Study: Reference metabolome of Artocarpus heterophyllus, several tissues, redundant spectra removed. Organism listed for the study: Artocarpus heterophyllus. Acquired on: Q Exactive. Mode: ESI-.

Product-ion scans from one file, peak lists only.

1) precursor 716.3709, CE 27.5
M/Z RA
61.9870 1.00

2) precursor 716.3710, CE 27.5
M/Z RA
61.9870 1.00

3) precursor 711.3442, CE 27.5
M/Z RA
59.0125 1.00
235.1179 0.17
125.0230 0.16
71.0127 0.15
101.0234 0.15
85.0283 0.10
123.0439 0.06
113.0232 0.06
96.9589 0.06
191.0557 0.06
73.0283 0.06
93.0333 0.05
161.0456 0.05
277.1294 0.05

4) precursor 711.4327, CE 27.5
M/Z RA
169.1226 1.00
711.4326 0.80
279.2332 0.30
151.1121 0.16
213.1129 0.11
59.0125 0.09
449.2028 0.09
89.0231 0.05
101.0233 0.05
170.1260 0.04
280.2359 0.04
71.0125 0.04

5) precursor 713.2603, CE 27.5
M/Z RA
713.2601 1.00
134.0363 0.86
135.0444 0.34
193.0499 0.28
160.0156 0.27
175.0392 0.23
161.0235 0.20
179.0341 0.17
133.0287 0.15
137.0234 0.11
132.0207 0.10
149.0597 0.08
178.0266 0.08
201.1129 0.07

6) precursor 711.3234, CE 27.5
M/Z RA
223.0607 1.00
149.0235 0.57
164.0470 0.43
205.0501 0.11
121.0284 0.09
190.0264 0.07
59.0125 0.07
179.0705 0.05
224.0637 0.05
711.3198 0.05
71.0125 0.04
147.0442 0.04

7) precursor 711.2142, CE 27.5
M/Z RA
59.0125 1.00
269.1033 0.13
71.0125 0.09
101.0233 0.07
85.0282 0.05
113.0234 0.05
161.0450 0.05
73.0282 0.04
311.1130 0.04
191.0559 0.04

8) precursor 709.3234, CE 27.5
M/Z RA
211.1335 1.00
119.0492 0.66
59.0124 0.40
199.0970 0.36
183.1384 0.25
253.0933 0.17
71.0125 0.16
209.1176 0.16
225.1127 0.15
135.0442 0.15
207.1019 0.14
369.1356 0.10
655.3326 0.10
339.1609 0.09

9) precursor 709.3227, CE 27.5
M/Z RA
211.1335 1.00
199.0970 0.37
59.0125 0.25
207.1021 0.16
183.1383 0.12
225.1128 0.11
253.0926 0.09
171.1018 0.08
135.0444 0.08
71.0126 0.08
101.0232 0.06
235.0816 0.06
209.1175 0.06
593.2979 0.05

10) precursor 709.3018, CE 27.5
M/Z RA
353.1393 1.00
109.0284 0.74
135.0441 0.63
121.0284 0.28
243.1021 0.28
229.0865 0.26
355.1549 0.26
338.1158 0.25
219.1018 0.23
218.0942 0.19
205.0868 0.18
599.2672 0.15
59.0124 0.14
471.1829 0.13

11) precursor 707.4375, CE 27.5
M/Z RA
211.1334 1.00
277.2172 0.48
253.0927 0.06
183.1384 0.06
212.1365 0.05
447.2232 0.04
278.2204 0.04

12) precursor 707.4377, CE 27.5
M/Z RA
211.1335 1.00
277.2173 0.52
253.0928 0.06
183.1385 0.06
212.1367 0.06
278.2207 0.06
447.2237 0.03

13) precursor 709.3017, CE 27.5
M/Z RA
135.0442 1.00
353.1398 0.89
109.0283 0.66
229.0864 0.32
355.1552 0.29
243.1021 0.28
121.0284 0.22
219.1024 0.21
338.1153 0.20
197.1173 0.19
218.0944 0.18
59.0123 0.15
91.0540 0.15
369.1340 0.14

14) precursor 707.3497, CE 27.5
M/Z RA
309.2072 1.00
59.0126 0.38
291.1968 0.37
415.1458 0.34
397.1350 0.32
71.0125 0.29
89.0232 0.25
197.1177 0.22
101.0232 0.19
97.0283 0.12
113.0234 0.10
310.2103 0.09
171.1020 0.09
119.0340 0.07

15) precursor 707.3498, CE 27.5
M/Z RA
309.2071 1.00
197.1177 0.66
415.1459 0.34
59.0125 0.30
397.1353 0.24
71.0126 0.23
89.0232 0.22
101.0233 0.19
291.1966 0.18
111.0805 0.17
310.2104 0.10
113.0234 0.07
211.1328 0.07
119.0339 0.06

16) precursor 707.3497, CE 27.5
M/Z RA
309.2070 1.00
291.1966 0.55
209.1177 0.45
397.1347 0.38
59.0125 0.33
415.1456 0.33
71.0125 0.31
89.0232 0.29
101.0232 0.22
165.1277 0.13
113.0233 0.12
310.2106 0.09
119.0339 0.09
125.0232 0.08

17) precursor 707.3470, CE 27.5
M/Z RA
209.1178 1.00
397.1351 0.59
309.2072 0.59
71.0126 0.59
59.0125 0.52
607.2603 0.44
89.0232 0.42
415.1456 0.41
101.0234 0.36
227.1286 0.35
165.1276 0.32
181.1226 0.29
151.1120 0.26
265.2162 0.18

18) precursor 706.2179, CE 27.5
M/Z RA
371.1319 1.00
249.0588 0.96
575.1954 0.89
356.1082 0.56
236.0508 0.44
248.0514 0.38
59.0125 0.27
207.0473 0.21
204.9957 0.19
237.0587 0.17
119.0494 0.17
355.1011 0.17
209.1175 0.16
139.9925 0.16

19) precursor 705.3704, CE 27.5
M/Z RA
183.1383 1.00
673.3439 0.73
209.1178 0.59
59.0126 0.14
674.3463 0.14
227.1284 0.13
211.1332 0.11
71.0126 0.11
165.1277 0.08
253.0923 0.08
463.2181 0.07
101.0233 0.07
89.0232 0.06
225.1130 0.05

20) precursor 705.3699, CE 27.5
M/Z RA
209.1177 1.00
227.1286 0.17
135.0440 0.09
59.0125 0.09
223.0608 0.08
171.1017 0.07
71.0126 0.07
253.0926 0.07
83.0491 0.06
169.1222 0.06
210.1210 0.05
189.0915 0.05
163.1123 0.05
149.0232 0.05

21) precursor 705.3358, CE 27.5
M/Z RA
307.1917 1.00
59.0125 0.58
71.0126 0.52
209.1179 0.51
89.0232 0.45
397.1348 0.44
101.0233 0.40
415.1454 0.37
607.2608 0.31
227.1285 0.30
289.1813 0.24
263.2016 0.19
181.1227 0.19
113.0233 0.17

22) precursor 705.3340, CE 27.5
M/Z RA
705.3339 1.00
225.1128 0.48
687.3222 0.40
135.0442 0.38
59.0125 0.35
207.1022 0.29
171.1021 0.28
71.0125 0.27
197.1178 0.26
205.0864 0.24
243.1234 0.24
96.9589 0.24
99.0077 0.23
209.1180 0.21

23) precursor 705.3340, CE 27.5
M/Z RA
307.1916 1.00
289.1811 0.88
209.1177 0.85
673.3439 0.61
59.0125 0.59
71.0125 0.59
89.0232 0.45
415.1465 0.42
397.1357 0.39
101.0233 0.37
183.1384 0.36
211.1335 0.29
225.1127 0.28
207.1021 0.22

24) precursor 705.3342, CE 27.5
M/Z RA
307.1916 1.00
289.1810 0.82
59.0125 0.46
71.0126 0.43
89.0232 0.41
397.1347 0.40
415.1456 0.34
101.0232 0.30
209.1177 0.26
245.1910 0.17
113.0234 0.15
119.0340 0.13
235.0816 0.11
85.0283 0.10

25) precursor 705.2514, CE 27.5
M/Z RA
245.0929 1.00
203.0821 0.44
74.0235 0.42
116.0494 0.14
116.0343 0.12
96.9590 0.10
70.0286 0.08
98.0236 0.08
246.0961 0.07
58.0285 0.06
201.1028 0.04
159.0915 0.04
142.0652 0.04

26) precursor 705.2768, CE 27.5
M/Z RA
119.0492 1.00
219.1022 0.84
339.1600 0.62
204.0786 0.16
543.2233 0.11
205.0861 0.08
217.0866 0.08
59.0125 0.06
501.2132 0.06
340.1636 0.05
483.2023 0.05
176.0835 0.04
220.1053 0.04
179.0704 0.04

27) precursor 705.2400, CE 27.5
M/Z RA
135.0441 1.00
209.1176 0.44
189.0913 0.29
661.2484 0.27
471.1499 0.19
203.1073 0.13
177.0913 0.10
59.0126 0.08
147.0443 0.07
227.1284 0.07
325.1432 0.07
662.2484 0.06
134.0363 0.06
71.0126 0.05

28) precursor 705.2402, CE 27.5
M/Z RA
135.0441 1.00
119.0492 0.51
205.0863 0.32
189.0912 0.23
661.2476 0.22
59.0126 0.18
121.0284 0.16
149.0597 0.15
203.1071 0.15
541.1903 0.13
187.0757 0.12
471.1494 0.12
91.0542 0.09
325.1447 0.09

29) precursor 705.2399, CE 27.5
M/Z RA
223.0607 1.00
149.0235 0.71
164.0470 0.52
148.0521 0.15
121.0285 0.13
163.0756 0.11
205.0501 0.10
190.0264 0.10
179.0704 0.06
175.0030 0.05
224.0641 0.05
147.0442 0.04

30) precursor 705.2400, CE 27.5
M/Z RA
99.0076 1.00
119.0492 0.86
59.0125 0.55
149.0446 0.54
191.0555 0.46
89.0232 0.45
71.0126 0.41
307.1342 0.33
201.0916 0.31
73.0283 0.30
187.0756 0.29
203.0554 0.23
661.2454 0.22
93.0334 0.19

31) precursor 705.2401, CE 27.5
M/Z RA
135.0441 1.00
203.1071 0.90
661.2498 0.73
189.0914 0.64
121.0284 0.62
289.1808 0.51
471.1511 0.31
59.0125 0.31
71.0124 0.24
457.1344 0.23
205.0864 0.23
147.0441 0.22
325.1451 0.20
177.0912 0.20

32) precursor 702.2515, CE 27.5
M/Z RA
658.2615 1.00
436.1874 0.42
241.0980 0.21
300.1113 0.18
227.0825 0.16
659.2652 0.15
268.1213 0.15
392.1984 0.15
269.1295 0.13
146.0602 0.13
59.0125 0.13
121.0521 0.11
255.1135 0.10
96.9590 0.10

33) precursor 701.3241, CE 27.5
M/Z RA
307.1399 1.00
145.0861 0.35
59.0125 0.19
89.0232 0.10
71.0126 0.10
99.0804 0.10
101.0232 0.08
308.1429 0.06
119.0339 0.05
85.0284 0.04
113.0234 0.04

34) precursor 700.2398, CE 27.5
M/Z RA
59.0125 1.00
57.9744 0.71
247.0784 0.48
491.2247 0.45
656.2495 0.42
170.0387 0.31
71.0126 0.29
99.0075 0.25
538.2164 0.23
466.1381 0.23
73.0282 0.21
359.1827 0.21
101.0232 0.20
614.2394 0.18

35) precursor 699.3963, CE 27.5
M/Z RA
171.1019 1.00
309.2069 0.30
197.1177 0.27
125.0961 0.18
699.3967 0.15
291.1966 0.12
253.0924 0.12
187.0967 0.10
111.0806 0.06
59.0125 0.05
211.1333 0.04
235.0816 0.04
89.0233 0.04
172.1054 0.04

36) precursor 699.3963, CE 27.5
M/Z RA
171.1019 1.00
309.2070 0.30
197.1177 0.17
291.1966 0.15
253.0926 0.10
172.1055 0.04
235.0822 0.04
111.0804 0.04
59.0125 0.03

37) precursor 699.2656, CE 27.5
M/Z RA
537.2130 1.00
134.0363 0.28
160.0158 0.28
175.0394 0.25
135.0442 0.15
193.0501 0.14
538.2159 0.14
179.0342 0.12
161.0238 0.10
59.0125 0.07
133.0287 0.06
699.2662 0.06
132.0209 0.06
137.0237 0.05

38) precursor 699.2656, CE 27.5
M/Z RA
537.2130 1.00
134.0363 0.28
160.0158 0.28
175.0394 0.25
135.0442 0.15
193.0501 0.14
538.2159 0.14
179.0342 0.12
161.0238 0.10
59.0125 0.07
133.0287 0.06
699.2662 0.06
132.0209 0.06
137.0237 0.05

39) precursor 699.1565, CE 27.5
M/Z RA
341.0664 1.00
451.1032 0.73
109.0284 0.55
189.0186 0.50
217.0137 0.39
177.0185 0.23
219.0293 0.16
123.0441 0.13
231.0296 0.13
655.1661 0.12
190.0263 0.10
342.0702 0.10
452.1074 0.10
191.0340 0.09

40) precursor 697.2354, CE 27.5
M/Z RA
152.0106 1.00
697.2349 0.62
108.0205 0.54
447.1144 0.36
59.0125 0.17
71.0125 0.15
109.0287 0.12
85.0283 0.08
163.0394 0.08
429.1036 0.07
101.0230 0.07
153.0181 0.07
113.0232 0.05
535.3131 0.05

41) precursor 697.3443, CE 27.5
M/Z RA
637.3206 1.00
59.0125 0.94
619.3133 0.75
71.0125 0.42
135.0441 0.42
109.0284 0.36
171.1021 0.35
401.2328 0.35
383.2237 0.35
119.0492 0.33
593.2928 0.30
61.9870 0.27
205.1226 0.26
101.0230 0.23

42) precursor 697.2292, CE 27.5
M/Z RA
119.0492 1.00
163.0392 0.69
145.0286 0.46
117.0336 0.13
697.2291 0.09
59.0125 0.06
551.1923 0.05
162.0314 0.04
120.0524 0.04
171.1022 0.04
121.0286 0.04

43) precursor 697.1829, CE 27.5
M/Z RA
85.0284 1.00
191.0552 0.41
209.0297 0.34
191.0186 0.29
355.0655 0.21
310.6634 0.14
152.1362 0.13
359.9777 0.13
374.9368 0.13
353.2657 0.12

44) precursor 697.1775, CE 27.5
M/Z RA
59.0125 1.00
119.0492 0.12
163.0393 0.08
134.0364 0.07
193.0501 0.05
145.0286 0.04
175.0392 0.04
121.0285 0.03

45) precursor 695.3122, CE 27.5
M/Z RA
59.0125 1.00
695.3105 0.41
78.9578 0.14

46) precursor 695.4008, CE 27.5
M/Z RA
199.0969 1.00
277.2173 0.57
171.1018 0.21
435.1873 0.21
253.0923 0.11
181.0864 0.09
59.0125 0.07
71.0125 0.07
695.3993 0.06
278.2208 0.06
73.0282 0.06
89.0233 0.05
155.1066 0.05
200.1003 0.05

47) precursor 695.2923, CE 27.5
M/Z RA
289.0719 1.00
109.0284 0.20
245.0820 0.16
123.0441 0.14
125.0234 0.13
203.0708 0.11
137.0235 0.09
290.0754 0.08
205.0498 0.07
151.0393 0.07
97.0283 0.06
179.0342 0.05
165.0187 0.04
187.0390 0.04

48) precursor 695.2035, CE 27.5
M/Z RA
191.0554 1.00
353.0858 0.12
85.0283 0.07
93.0333 0.04
192.0589 0.03

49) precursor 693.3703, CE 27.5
M/Z RA
295.2278 1.00
397.1348 0.26
415.1459 0.23
59.0125 0.21
277.2171 0.18
337.1082 0.17
89.0232 0.15
171.1018 0.14
71.0125 0.14
296.2311 0.11
195.1383 0.10
211.1336 0.10
101.0232 0.10
113.0233 0.05

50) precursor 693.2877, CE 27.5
M/Z RA
287.0674 1.00
215.0457 0.24
288.0704 0.08
183.0552 0.07

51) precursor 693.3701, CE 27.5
M/Z RA
295.2276 1.00
415.1455 0.19
397.1349 0.18
195.1383 0.14
59.0125 0.14
277.2172 0.12
71.0125 0.12
89.0231 0.10
101.0232 0.09
296.2310 0.09
113.0233 0.04

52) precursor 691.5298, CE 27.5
M/Z RA
413.3062 1.00
277.2174 0.48
414.3092 0.10
279.2328 0.05
278.2209 0.03
530.0587 0.03
568.1629 0.03

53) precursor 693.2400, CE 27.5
M/Z RA
151.0392 1.00
357.1343 0.75
136.0156 0.69
693.2394 0.19
651.2298 0.12
59.0125 0.09
99.0076 0.08
71.0125 0.08
113.0233 0.07
358.1376 0.06
327.1237 0.06
339.1234 0.06
342.1109 0.05
73.0282 0.05

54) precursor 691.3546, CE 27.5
M/Z RA
293.2123 1.00
415.1454 0.23
397.1348 0.21
59.0125 0.17
71.0125 0.14
101.0232 0.11
89.0232 0.11
294.2156 0.09
195.1383 0.07
223.1338 0.06
113.0234 0.05
85.0283 0.04
275.2012 0.04

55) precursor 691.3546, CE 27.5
M/Z RA
209.1177 1.00
201.1126 0.22
227.1284 0.15
135.0441 0.10
253.0928 0.10
210.1210 0.07
71.0125 0.06
59.0125 0.06
121.0285 0.05
217.0866 0.05
109.0282 0.04
163.1120 0.03

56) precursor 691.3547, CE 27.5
M/Z RA
293.2123 1.00
397.1353 0.27
59.0126 0.26
415.1457 0.25
71.0126 0.24
101.0233 0.15
89.0231 0.14
207.1019 0.10
294.2155 0.10
211.1339 0.09
171.1022 0.09
113.0231 0.09
195.1385 0.07
223.1332 0.07

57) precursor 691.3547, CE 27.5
M/Z RA
293.2123 1.00
397.1350 0.43
59.0125 0.25
415.1456 0.24
71.0125 0.24
89.0232 0.18
101.0232 0.16
113.0961 0.14
294.2156 0.10
113.0234 0.08
207.1019 0.07
235.0819 0.07
125.0234 0.06
109.0647 0.06

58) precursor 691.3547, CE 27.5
M/Z RA
293.2125 1.00
397.1351 0.44
71.0126 0.35
59.0125 0.31
415.1461 0.26
207.1021 0.19
89.0232 0.19
101.0233 0.17
113.0962 0.13
225.1128 0.10
109.0647 0.10
294.2155 0.09
113.0233 0.09
211.1339 0.08

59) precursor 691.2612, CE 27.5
M/Z RA
209.1179 1.00
135.0442 0.94
121.0285 0.58
217.0866 0.54
691.2590 0.32
109.0284 0.29
219.1023 0.23
201.1126 0.22
147.0443 0.18
354.1469 0.18
649.2488 0.16
227.1288 0.15
59.0125 0.15
91.0541 0.13

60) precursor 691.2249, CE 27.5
M/Z RA
289.0719 1.00
401.1458 0.38
109.0284 0.24
245.0818 0.19
123.0443 0.16
125.0233 0.16
203.0704 0.10
137.0235 0.09
151.0395 0.08
71.0126 0.08
205.0500 0.07
290.0754 0.07
269.1024 0.07
97.0284 0.06
